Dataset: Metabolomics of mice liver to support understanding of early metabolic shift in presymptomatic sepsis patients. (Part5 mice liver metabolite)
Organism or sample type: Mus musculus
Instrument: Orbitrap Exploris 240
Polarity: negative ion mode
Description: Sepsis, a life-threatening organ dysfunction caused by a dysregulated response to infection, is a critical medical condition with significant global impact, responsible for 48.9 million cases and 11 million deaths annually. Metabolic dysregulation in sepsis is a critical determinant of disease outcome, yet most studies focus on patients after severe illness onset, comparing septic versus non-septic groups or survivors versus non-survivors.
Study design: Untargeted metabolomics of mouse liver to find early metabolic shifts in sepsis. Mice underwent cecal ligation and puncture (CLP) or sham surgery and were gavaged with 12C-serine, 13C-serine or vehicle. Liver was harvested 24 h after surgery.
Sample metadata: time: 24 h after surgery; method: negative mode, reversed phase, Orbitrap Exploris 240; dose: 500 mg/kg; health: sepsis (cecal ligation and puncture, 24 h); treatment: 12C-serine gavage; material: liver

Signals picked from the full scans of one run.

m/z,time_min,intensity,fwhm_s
219.845,1.30,2.7e5,18
273.910,1.31,1.4e6,4
237.934,1.31,3.6e5,3
185.022,1.34,2.5e6,3
256.059,1.34,2.0e6,3
334.076,1.34,1.1e6,3
309.887,1.34,7.0e5,3
308.971,1.34,4.0e5,3
283.078,1.34,3.2e5,3
344.947,1.34,3.1e5,4
406.112,1.34,2.7e5,2
157.037,1.36,8.5e5,3
68.996,1.37,8.1e5,31
215.905,1.37,8.0e5,3
217.902,1.37,4.9e5,3
179.928,1.37,3.6e5,3
178.978,1.38,9.0e5,20
102.949,1.38,2.7e5,3
215.160,1.39,3.8e5,3
206.103,1.39,3.2e5,3
215.869,1.44,1.5e6,8
125.873,1.44,1.3e6,8
207.837,1.44,7.1e5,8
205.840,1.44,6.9e5,8
163.847,1.44,2.8e5,8
209.834,1.44,2.4e5,8
334.076,1.46,4.3e5,3
256.059,1.46,3.1e5,3
102.949,1.46,2.4e5,4
273.910,1.50,3.3e5,3
344.947,1.51,6.6e5,3
354.976,1.51,3.8e5,3
225.897,1.53,1.8e6,10
135.902,1.53,1.4e6,10
137.899,1.53,4.3e5,10
197.902,1.53,4.2e5,10
235.926,1.54,2.8e6,4
145.931,1.54,2.1e6,9
88.040,1.54,1.0e6,2
198.936,1.54,6.0e5,27
207.931,1.54,5.8e5,14
243.028,1.54,5.4e5,2
130.062,1.54,3.2e5,2
112.986,1.55,2.6e6,4
305.013,1.55,2.0e6,3
425.081,1.55,1.5e6,2
226.996,1.55,1.2e6,3
173.009,1.55,4.2e5,3
89.024,1.55,3.8e5,16
99.009,1.55,2.7e5,3
315.885,1.57,3.9e5,3
102.949,1.57,2.7e5,8
166.018,1.59,2.7e5,4
133.014,1.60,7.2e6,3
231.932,1.60,1.5e6,7
187.942,1.60,1.3e6,7
115.004,1.60,9.0e5,4
221.902,1.60,3.4e5,4
102.949,1.67,2.4e5,5
215.869,1.71,1.7e6,12
125.873,1.71,1.5e6,9
217.866,1.71,1.1e6,12
127.870,1.71,9.7e5,9
205.840,1.71,6.0e5,12
207.837,1.71,5.9e5,12
161.850,1.71,2.6e5,11
135.902,1.75,1.6e6,9
102.949,1.75,2.6e5,6
225.897,1.76,1.9e6,27
235.926,1.76,1.8e6,28
227.894,1.76,6.6e5,27
197.902,1.76,4.5e5,27
135.902,1.79,1.5e6,18
127.870,1.79,9.8e5,3
137.899,1.79,4.9e5,18
89.024,1.81,3.2e5,7
145.931,1.82,1.9e6,27
112.986,1.83,1.1e6,27
260.994,1.83,7.7e5,3
332.068,1.83,5.0e5,2
160.842,1.83,3.5e5,10
162.839,1.83,3.4e5,12
102.949,1.83,2.8e5,6
206.973,1.84,8.3e5,28
134.865,1.85,4.1e5,18
155.874,1.88,2.9e5,20
132.868,1.89,4.7e5,20
89.024,1.93,3.1e5,11
219.845,1.93,2.4e5,15
317.937,1.96,5.2e5,4
319.934,1.96,3.3e5,4
327.966,1.96,2.5e5,4
163.847,2.01,2.3e5,13
125.873,2.02,1.5e6,14
102.949,2.04,2.5e5,7
89.024,2.07,1.5e6,2
213.889,2.08,3.1e5,6
89.024,2.09,8.3e6,3
243.968,2.09,2.1e6,2
231.968,2.09,1.7e6,3
187.042,2.09,7.8e5,3
171.947,2.09,7.7e5,3
68.996,2.09,5.5e5,23
173.963,2.09,3.9e5,2
244.968,2.09,2.3e5,2
135.902,2.22,1.5e6,7
137.899,2.22,4.5e5,7
100.934,2.22,3.9e5,5
116.928,2.22,2.6e5,10
145.931,2.33,1.7e6,73
102.949,2.33,2.6e5,12
292.966,2.33,2.5e5,4
132.868,2.34,3.8e5,7
134.865,2.34,3.0e5,7
155.874,2.34,2.7e5,7
217.866,2.49,1.4e6,110
112.986,2.49,8.4e5,31
111.020,2.49,7.2e5,4
163.847,2.49,2.8e5,29
207.837,2.50,7.1e5,40
205.840,2.50,6.6e5,41
68.996,2.50,4.6e5,13
102.949,2.51,2.6e5,8
215.869,2.53,2.1e6,110
125.873,2.53,1.8e6,30
135.902,2.54,1.7e6,33
116.928,2.54,2.6e5,19
116.928,2.59,2.6e5,5
298.906,2.61,2.8e5,4
128.035,2.63,1.3e6,4
262.929,2.63,1.0e6,4
252.900,2.63,1.0e6,4
272.958,2.63,5.1e5,4
288.877,2.63,4.2e5,4
228.968,2.63,3.1e5,5
218.939,2.63,2.7e5,4
68.996,2.64,4.2e5,9
132.868,2.64,4.2e5,8
134.865,2.64,3.2e5,7
116.929,2.71,2.3e5,4
125.873,2.72,1.6e6,21
100.934,2.72,3.0e5,5
161.850,2.72,2.7e5,41
135.902,2.80,1.6e6,8
112.986,2.85,7.4e5,22
132.868,2.85,3.4e5,8
89.024,2.85,3.3e5,9
307.984,2.85,3.2e5,4
134.865,2.85,2.5e5,8
287.926,2.86,7.1e5,5
297.955,2.86,5.0e5,5
68.996,2.86,4.2e5,18
102.949,2.86,2.8e5,15
116.929,2.90,2.6e5,23
68.996,3.05,3.6e5,4
89.024,3.08,3.3e5,3
112.986,3.13,6.6e5,7
89.024,3.20,3.1e5,10
135.902,3.27,1.9e6,22
137.899,3.27,5.8e5,94
125.873,3.30,1.6e6,22
100.934,3.31,8.1e5,3
129.936,3.31,5.0e5,5
116.929,3.31,3.3e5,13
144.923,3.31,2.3e5,5
68.996,3.33,3.8e5,6
112.986,3.35,6.7e5,11
135.902,3.37,1.7e6,6
125.873,3.41,1.5e6,6
112.986,3.45,6.6e5,16
135.902,3.46,1.7e6,10
102.949,3.47,2.9e5,52
116.929,3.50,2.7e5,10
125.873,3.52,1.5e6,10
68.996,3.56,3.5e5,3
68.996,3.62,3.6e5,8
116.928,3.70,2.7e5,9
89.024,3.73,3.0e5,11
116.929,3.73,2.6e5,13
112.986,3.76,6.1e5,6
167.021,3.77,5.0e5,5
165.005,3.77,2.9e5,5
89.024,3.83,2.9e5,15
68.996,3.85,4.0e5,11
112.986,3.86,6.9e5,10
102.949,3.86,2.8e5,8
135.902,3.87,1.8e6,10
125.873,3.87,1.4e6,10
145.931,3.99,2.2e6,42
135.902,3.99,1.9e6,4
112.986,4.01,1.0e6,4
285.073,4.02,1.2e6,4
380.224,4.02,4.0e5,4
134.865,4.02,3.4e5,14
426.230,4.02,2.6e5,4
68.996,4.03,6.8e5,12
132.868,4.03,4.3e5,14
275.044,4.03,2.6e5,4
286.081,4.03,2.4e5,5
89.024,4.05,3.2e5,9
